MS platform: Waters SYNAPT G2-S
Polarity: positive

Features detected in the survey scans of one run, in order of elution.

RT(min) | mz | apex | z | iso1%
13.77 | 365.268 | 2.3e3 | - | -
13.77 | 854.568 | 1.7e3 | - | -
13.77 | 726.494 | 1.5e3 | - | -
13.77 | 947.572 | 1.2e3 | - | -
13.77 | 356.223 | 1.1e3 | - | -
13.77 | 603.528 | 9.3e2 | - | -
13.78 | 666.383 | 2.0e3 | - | -
13.78 | 551.619 | 1.8e3 | - | -
13.78 | 493.342 | 1.6e3 | - | -
13.78 | 702.563 | 1.5e3 | - | -
13.78 | 361.363 | 1.1e3 | - | -
13.78 | 309.275 | 9.7e2 | - | -
13.78 | 661.460 | 9.3e2 | - | -
13.78 | 265.189 | 8.7e2 | - | -
13.80 | 637.390 | 3.5e3 | - | -
13.80 | 694.626 | 3.3e3 | 1 | 45
13.80 | 807.574 | 2.0e3 | - | -
13.80 | 578.654 | 1.8e3 | - | -
13.80 | 325.267 | 1.6e3 | - | -
13.80 | 576.302 | 1.2e3 | - | -
13.80 | 419.247 | 9.7e2 | - | -
13.82 | 312.323 | 5.6e3 | 1 | 27
13.82 | 535.342 | 2.4e3 | - | -
13.82 | 399.281 | 2.1e3 | - | -
13.82 | 675.365 | 2.0e3 | - | -
13.82 | 339.286 | 1.9e3 | - | -
13.82 | 523.326 | 1.7e3 | - | -
13.82 | 621.323 | 1.2e3 | - | -
13.83 | 775.476 | 3.6e3 | - | -
13.83 | 778.524 | 2.6e3 | 1 | 51
13.83 | 327.252 | 1.8e3 | - | -
13.83 | 548.606 | 1.5e3 | - | -
13.83 | 379.278 | 1.4e3 | - | -
13.83 | 341.189 | 1.1e3 | - | -
13.83 | 265.251 | 1.1e3 | - | -
13.83 | 679.456 | 1.0e3 | - | -
13.83 | 826.530 | 9.7e2 | - | -
13.83 | 438.261 | 7.9e2 | - | -
13.86 | 539.351 | 2.4e3 | - | -
13.86 | 436.409 | 2.2e3 | - | -
13.86 | 716.546 | 1.8e3 | 1 | 54
13.86 | 175.147 | 1.4e3 | - | -
13.86 | 453.780 | 1.2e3 | - | -
13.86 | 467.306 | 9.0e2 | - | -
13.88 | 454.421 | 4.4e3 | 1 | 33
13.88 | 362.300 | 2.3e3 | - | -
13.88 | 476.403 | 2.1e3 | - | -
13.88 | 226.215 | 1.6e3 | - | -
13.88 | 198.184 | 1.3e3 | - | -
13.88 | 191.128 | 1.2e3 | - | -
13.88 | 163.147 | 1.2e3 | - | -
13.88 | 689.411 | 1.1e3 | - | -
13.88 | 184.169 | 1.0e3 | - | -
13.88 | 719.529 | 1.0e3 | - | -
13.88 | 593.344 | 8.1e2 | - | -
13.88 | 492.277 | 7.8e2 | - | -
13.90 | 304.303 | 4.0e3 | - | -
13.90 | 672.520 | 2.9e3 | - | -
13.90 | 360.320 | 2.8e3 | - | -
13.90 | 734.542 | 2.6e3 | - | -
13.90 | 254.246 | 2.2e3 | - | -
13.90 | 240.230 | 2.2e3 | - | -
13.90 | 1001.606 | 2.0e3 | - | -
13.90 | 701.536 | 1.9e3 | - | -
13.90 | 846.633 | 1.3e3 | - | -
13.90 | 296.291 | 1.2e3 | - | -
13.90 | 662.498 | 1.1e3 | - | -
13.90 | 111.116 | 1.1e3 | - | -
13.90 | 703.574 | 1.0e3 | - | -
13.90 | 123.116 | 9.6e2 | - | -
13.90 | 779.539 | 9.4e2 | - | -
13.90 | 214.107 | 9.1e2 | - | -
13.90 | 156.137 | 7.3e2 | - | -
13.91 | 808.575 | 4.9e3 | - | -
13.91 | 681.364 | 4.4e3 | 1 | 41
13.91 | 268.261 | 2.2e3 | - | -
13.91 | 483.341 | 1.4e3 | - | -
13.91 | 529.339 | 1.2e3 | - | -
13.91 | 135.117 | 1.1e3 | - | -
13.93 | 628.491 | 2.7e3 | - | -
13.93 | 847.543 | 1.9e3 | - | -
13.93 | 691.502 | 1.4e3 | - | -
13.93 | 511.303 | 9.5e2 | - | -
13.95 | 737.448 | 2.8e3 | 1 | 39
13.95 | 691.426 | 1.5e3 | - | -
13.95 | 848.530 | 1.4e3 | - | -
13.95 | 677.396 | 1.3e3 | - | -
13.95 | 758.550 | 1.3e3 | - | -
13.95 | 643.527 | 1.3e3 | - | -
13.95 | 779.493 | 1.0e3 | - | -
13.95 | 367.207 | 7.8e2 | - | -
13.97 | 584.466 | 4.5e3 | - | -
13.97 | 332.328 | 3.0e3 | - | -
13.97 | 809.577 | 2.4e3 | - | -
13.97 | 605.398 | 2.2e3 | - | -
13.97 | 780.537 | 1.9e3 | - | -
13.97 | 721.463 | 1.8e3 | - | -
13.97 | 747.523 | 1.5e3 | - | -
13.97 | 667.430 | 1.4e3 | - | -
13.97 | 719.404 | 1.4e3 | - | -
13.97 | 767.338 | 1.3e3 | - | -
13.97 | 575.460 | 1.2e3 | - | -
13.97 | 529.346 | 1.2e3 | - | -
13.98 | 497.304 | 3.9e3 | - | -
13.98 | 304.298 | 2.4e3 | - | -
13.98 | 830.560 | 1.8e3 | - | -
13.98 | 774.459 | 1.5e3 | - | -
13.98 | 677.496 | 1.3e3 | - | -
13.98 | 383.328 | 1.3e3 | - | -
13.98 | 399.272 | 1.2e3 | - | -
13.98 | 208.154 | 7.8e2 | - | -
14.00 | 540.441 | 4.9e3 | - | -
14.00 | 758.486 | 4.3e3 | - | -
14.00 | 875.525 | 3.6e3 | 1 | 36
14.00 | 481.279 | 1.2e3 | - | -
14.02 | 496.414 | 3.3e3 | - | -
14.02 | 731.530 | 3.2e3 | - | -
14.02 | 479.388 | 2.4e3 | - | -
14.02 | 619.372 | 1.7e3 | - | -
14.02 | 747.480 | 1.7e3 | - | -
14.02 | 483.330 | 1.6e3 | - | -
14.02 | 441.327 | 1.5e3 | - | -
14.02 | 430.294 | 1.3e3 | - | -
14.02 | 549.336 | 1.1e3 | - | -
14.03 | 435.362 | 3.9e3 | - | -
14.03 | 391.337 | 3.8e3 | - | -
14.03 | 413.320 | 3.5e3 | - | -
14.03 | 725.517 | 2.1e3 | 2 | 62
14.03 | 682.627 | 1.8e3 | - | -
14.03 | 414.272 | 1.6e3 | - | -
14.03 | 717.501 | 1.5e3 | - | -
14.03 | 455.339 | 1.5e3 | - | -
14.03 | 661.407 | 1.3e3 | - | -
14.03 | 642.512 | 1.2e3 | - | -
14.05 | 939.581 | 4.5e3 | - | -
14.05 | 369.294 | 4.5e3 | - | -
14.05 | 313.233 | 1.9e3 | - | -
14.05 | 409.239 | 1.7e3 | - | -
14.05 | 722.492 | 1.6e3 | - | -
14.05 | 947.574 | 1.6e3 | - | -
14.05 | 831.561 | 1.3e3 | - | -
14.05 | 719.514 | 1.3e3 | - | -
14.05 | 611.381 | 1.3e3 | - | -
14.05 | 565.306 | 1.2e3 | - | -
14.05 | 339.285 | 9.9e2 | - | -
14.05 | 709.458 | 9.5e2 | - | -
14.07 | 761.460 | 2.9e3 | - | -
14.07 | 385.269 | 2.2e3 | - | -
14.07 | 471.226 | 1.9e3 | - | -
14.07 | 854.553 | 1.6e3 | 1 | 66
14.07 | 487.194 | 1.5e3 | - | -
14.07 | 719.480 | 1.5e3 | - | -
14.07 | 702.497 | 1.3e3 | - | -
14.07 | 335.190 | 1.2e3 | - | -
14.07 | 683.520 | 1.2e3 | - | -
14.07 | 693.463 | 1.2e3 | - | -
14.07 | 301.173 | 1.1e3 | - | -
14.07 | 423.195 | 8.6e2 | - | -
14.09 | 703.495 | 5.2e3 | 2 | 45
14.09 | 523.466 | 2.7e3 | - | -
14.09 | 691.494 | 2.7e3 | - | -
14.09 | 752.512 | 2.6e3 | 1 | 43
14.09 | 722.502 | 2.5e3 | 1 | 54
14.09 | 415.171 | 2.5e3 | - | -
14.09 | 396.167 | 2.2e3 | - | -
14.09 | 677.487 | 2.1e3 | - | -
14.09 | 497.313 | 1.8e3 | - | -
14.09 | 703.567 | 1.8e3 | - | -
14.09 | 457.322 | 1.7e3 | - | -
14.09 | 677.553 | 1.6e3 | - | -
14.09 | 577.941 | 1.1e3 | - | -
14.09 | 691.446 | 9.9e2 | - | -
14.09 | 563.295 | 8.9e2 | - | -
14.09 | 583.364 | 8.9e2 | - | -
14.10 | 652.617 | 4.4e3 | 1 | 45
14.10 | 299.107 | 2.3e3 | - | -
14.10 | 691.415 | 2.2e3 | - | -
14.10 | 575.342 | 2.0e3 | - | -
14.10 | 603.489 | 1.9e3 | - | -
14.10 | 794.512 | 1.7e3 | - | -
14.10 | 551.619 | 1.6e3 | - | -
14.10 | 659.368 | 1.5e3 | - | -
14.10 | 833.567 | 1.5e3 | - | -
14.10 | 676.503 | 1.2e3 | - | -
14.10 | 633.498 | 1.1e3 | - | -
14.10 | 219.173 | 1.1e3 | - | -
14.12 | 521.315 | 3.3e3 | 1 | 40
14.12 | 718.526 | 2.4e3 | 1 | 71
14.12 | 647.478 | 2.1e3 | - | -
14.12 | 793.500 | 2.1e3 | - | -
14.12 | 429.227 | 1.8e3 | - | -
14.12 | 620.152 | 1.8e3 | - | -
14.12 | 804.529 | 1.7e3 | 1 | 82
14.12 | 733.462 | 1.3e3 | - | -
14.12 | 737.494 | 1.3e3 | - | -
14.12 | 812.485 | 1.2e3 | - | -
14.14 | 681.487 | 4.2e3 | 1 | 40
14.14 | 328.318 | 2.5e3 | - | -
14.14 | 617.506 | 2.0e3 | - | -
14.14 | 523.332 | 2.0e3 | - | -
14.14 | 559.269 | 1.6e3 | - | -
14.14 | 721.458 | 1.5e3 | - | -
14.14 | 747.491 | 1.4e3 | - | -
14.14 | 718.537 | 1.4e3 | - | -
14.14 | 337.270 | 1.4e3 | - | -
14.14 | 399.245 | 1.3e3 | - | -
14.14 | 598.228 | 1.3e3 | - | -
14.14 | 721.480 | 1.3e3 | - | -
14.14 | 364.258 | 1.1e3 | - | -
14.14 | 744.490 | 1.1e3 | - | -
14.14 | 752.481 | 9.9e2 | - | -
14.15 | 483.339 | 2.6e3 | - | -
14.15 | 675.499 | 2.5e3 | - | -
14.15 | 762.530 | 2.4e3 | - | -
14.15 | 613.179 | 2.0e3 | - | -
14.15 | 723.521 | 1.8e3 | - | -
14.15 | 450.262 | 1.5e3 | - | -
14.15 | 776.476 | 1.1e3 | - | -
14.15 | 609.392 | 1.0e3 | - | -
14.15 | 524.467 | 1.0e3 | - | -
14.15 | 467.368 | 9.8e2 | - | -
14.15 | 720.414 | 9.8e2 | - | -
14.17 | 762.518 | 4.9e3 | 1 | 62
14.17 | 455.333 | 3.0e3 | - | -
14.17 | 822.517 | 2.8e3 | 1 | 47
14.17 | 637.390 | 2.4e3 | - | -
14.17 | 781.558 | 2.4e3 | - | -
14.17 | 784.506 | 1.9e3 | 1 | 67
14.17 | 701.531 | 1.9e3 | - | -
14.17 | 645.494 | 1.9e3 | - | -
14.17 | 823.517 | 1.8e3 | - | -
14.17 | 662.455 | 1.6e3 | - | -
14.17 | 708.440 | 1.5e3 | - | -
14.17 | 181.107 | 1.5e3 | - | -
14.17 | 380.220 | 1.3e3 | - | -
14.17 | 762.464 | 1.3e3 | - | -
14.17 | 717.518 | 1.3e3 | - | -
14.17 | 623.358 | 1.2e3 | - | -
14.17 | 223.143 | 1.1e3 | - | -
14.20 | 598.086 | 4.8e3 | - | -
14.20 | 535.330 | 3.0e3 | - | -
14.20 | 1001.602 | 2.4e3 | - | -
14.20 | 689.408 | 2.3e3 | - | -
14.20 | 650.469 | 2.3e3 | - | -
14.20 | 762.507 | 2.0e3 | - | -
14.20 | 705.509 | 1.6e3 | - | -
14.20 | 670.553 | 1.6e3 | - | -
14.22 | 847.521 | 2.5e3 | - | -
14.22 | 642.525 | 2.3e3 | - | -
14.22 | 521.289 | 1.2e3 | - | -
14.23 | 734.542 | 3.0e3 | - | -
14.23 | 609.379 | 2.2e3 | - | -
14.23 | 756.524 | 1.8e3 | - | -
14.23 | 737.458 | 1.8e3 | - | -
14.23 | 720.519 | 1.6e3 | - | -
14.23 | 722.487 | 1.4e3 | - | -
14.23 | 892.505 | 1.3e3 | - | -
14.25 | 565.342 | 4.4e3 | 1 | 37
14.25 | 661.480 | 4.1e3 | - | -
14.25 | 721.466 | 2.8e3 | - | -
14.25 | 706.499 | 2.1e3 | - | -
14.25 | 623.366 | 2.0e3 | - | -
14.25 | 513.277 | 1.9e3 | - | -
14.25 | 575.333 | 1.9e3 | - | -
14.25 | 748.541 | 1.6e3 | - | -
14.25 | 639.938 | 1.5e3 | - | -
14.25 | 591.327 | 1.5e3 | - | -
14.25 | 497.305 | 1.5e3 | - | -
14.25 | 606.345 | 1.5e3 | - | -
14.25 | 709.449 | 1.1e3 | - | -
14.27 | 327.213 | 3.0e3 | - | -
14.27 | 673.282 | 2.9e3 | - | -
14.27 | 863.508 | 2.6e3 | - | -
14.27 | 664.504 | 2.5e3 | - | -
14.27 | 619.459 | 2.5e3 | - | -
14.27 | 691.512 | 2.3e3 | - | -
14.27 | 809.567 | 2.3e3 | - | -
14.27 | 705.523 | 2.2e3 | - | -
14.27 | 553.379 | 2.1e3 | - | -
14.27 | 675.488 | 2.1e3 | - | -
14.27 | 675.458 | 2.0e3 | - | -
14.27 | 529.346 | 1.7e3 | - | -
14.27 | 309.276 | 1.5e3 | - | -
14.27 | 674.508 | 1.5e3 | - | -
14.27 | 629.447 | 1.5e3 | - | -
14.27 | 471.283 | 1.4e3 | - | -
14.27 | 793.515 | 1.4e3 | - | -
14.27 | 311.291 | 1.2e3 | - | -
14.29 | 847.531 | 4.3e3 | 1 | 86
14.29 | 717.501 | 4.0e3 | - | -
14.29 | 691.502 | 3.9e3 | - | -
14.29 | 689.468 | 3.9e3 | 1 | 38
14.29 | 576.296 | 3.6e3 | - | -
14.29 | 698.487 | 3.6e3 | - | -
14.29 | 682.517 | 3.4e3 | - | -
14.29 | 707.485 | 3.3e3 | 1 | 56
14.29 | 752.505 | 3.3e3 | - | -
14.29 | 667.423 | 3.0e3 | - | -
14.29 | 535.466 | 3.0e3 | - | -
14.29 | 679.461 | 2.6e3 | - | -
14.29 | 751.480 | 2.4e3 | - | -
14.29 | 481.321 | 2.3e3 | - | -
14.29 | 374.185 | 2.3e3 | - | -
14.29 | 583.388 | 2.2e3 | - | -
14.29 | 676.511 | 2.2e3 | - | -
14.29 | 642.510 | 2.1e3 | - | -
14.29 | 559.269 | 2.0e3 | - | -
14.29 | 687.505 | 1.8e3 | - | -
14.29 | 581.313 | 1.8e3 | - | -
14.29 | 662.494 | 1.7e3 | - | -
14.29 | 431.226 | 1.7e3 | - | -
14.29 | 677.395 | 1.6e3 | - | -
14.29 | 717.549 | 1.5e3 | - | -
14.29 | 818.502 | 1.4e3 | - | -
14.29 | 133.064 | 1.3e3 | - | -
14.30 | 301.209 | 5.3e3 | - | -
14.30 | 719.514 | 4.9e3 | - | -
14.30 | 367.279 | 4.8e3 | - | -
14.30 | 161.095 | 4.7e3 | - | -
14.30 | 453.158 | 4.1e3 | - | -
14.30 | 469.323 | 4.1e3 | - | -
14.30 | 678.471 | 3.9e3 | 1 | 43
14.30 | 337.206 | 3.7e3 | - | -
14.30 | 730.518 | 3.5e3 | - | -
14.30 | 761.561 | 3.4e3 | 1 | 43
14.30 | 333.155 | 3.1e3 | - | -
14.30 | 401.148 | 2.9e3 | - | -
14.30 | 575.458 | 2.8e3 | - | -
14.30 | 707.470 | 2.7e3 | - | -
14.30 | 846.532 | 2.6e3 | - | -
14.30 | 343.220 | 2.5e3 | - | -
14.30 | 409.240 | 2.5e3 | - | -
14.30 | 693.473 | 2.5e3 | - | -
14.30 | 740.510 | 2.5e3 | - | -
14.30 | 820.522 | 2.2e3 | - | -
14.30 | 509.451 | 2.2e3 | - | -
14.30 | 249.183 | 2.1e3 | - | -
14.30 | 425.322 | 2.1e3 | - | -
14.30 | 693.458 | 2.1e3 | - | -
14.30 | 798.529 | 2.1e3 | - | -
14.30 | 599.495 | 2.0e3 | - | -
14.30 | 649.473 | 2.0e3 | - | -
14.30 | 633.504 | 2.0e3 | - | -
14.30 | 383.312 | 1.7e3 | - | -
14.30 | 670.509 | 1.7e3 | - | -
14.30 | 809.575 | 1.6e3 | - | -
14.30 | 373.118 | 1.6e3 | - | -
14.30 | 353.179 | 1.6e3 | - | -
14.30 | 701.522 | 1.5e3 | - | -
14.30 | 649.430 | 1.4e3 | - | -
14.30 | 833.578 | 1.4e3 | - | -
14.30 | 661.453 | 1.4e3 | - | -
14.30 | 735.501 | 1.4e3 | - | -
14.30 | 617.450 | 1.3e3 | - | -
14.30 | 215.125 | 1.3e3 | - | -
14.32 | 385.172 | 3.6e3 | - | -
14.32 | 768.484 | 3.6e3 | - | -
14.32 | 535.338 | 3.2e3 | - | -
14.32 | 691.423 | 2.9e3 | - | -
14.32 | 645.474 | 2.5e3 | - | -
14.32 | 579.326 | 2.5e3 | - | -
14.32 | 485.297 | 2.4e3 | - | -
14.32 | 689.522 | 2.3e3 | - | -
14.32 | 647.489 | 2.1e3 | - | -
14.32 | 677.509 | 2.1e3 | - | -
14.32 | 947.583 | 2.1e3 | - | -
14.32 | 453.231 | 2.0e3 | - | -
14.32 | 357.143 | 2.0e3 | - | -
14.32 | 793.486 | 1.9e3 | - | -
14.32 | 795.503 | 1.9e3 | - | -
14.32 | 705.377 | 1.8e3 | - | -
14.32 | 842.499 | 1.7e3 | - | -
14.32 | 114.066 | 1.6e3 | - | -
14.32 | 535.322 | 1.5e3 | - | -
14.32 | 677.419 | 1.5e3 | - | -
14.32 | 656.538 | 1.3e3 | - | -
14.32 | 537.481 | 1.3e3 | - | -
14.34 | 705.487 | 3.8e3 | - | -
14.34 | 661.469 | 3.5e3 | - | -
14.34 | 621.319 | 2.8e3 | - | -
14.34 | 655.463 | 2.7e3 | - | -
14.34 | 552.328 | 2.5e3 | - | -
14.34 | 904.681 | 2.4e3 | - | -
14.34 | 747.539 | 2.1e3 | - | -
14.34 | 766.527 | 2.0e3 | - | -
14.34 | 806.562 | 1.9e3 | - | -
14.34 | 593.368 | 1.9e3 | - | -
14.34 | 699.485 | 1.9e3 | - | -
14.34 | 703.537 | 1.8e3 | - | -
14.34 | 805.550 | 1.7e3 | - | -
14.34 | 761.436 | 1.6e3 | - | -
14.34 | 593.324 | 1.4e3 | - | -
14.34 | 619.363 | 1.4e3 | - | -
14.34 | 417.121 | 1.4e3 | - | -
14.34 | 704.483 | 1.3e3 | - | -
14.34 | 747.494 | 1.3e3 | - | -
14.34 | 621.409 | 1.2e3 | - | -
14.34 | 963.559 | 1.2e3 | - | -
14.34 | 744.479 | 1.2e3 | - | -
14.35 | 429.235 | 5.2e3 | 1 | 26
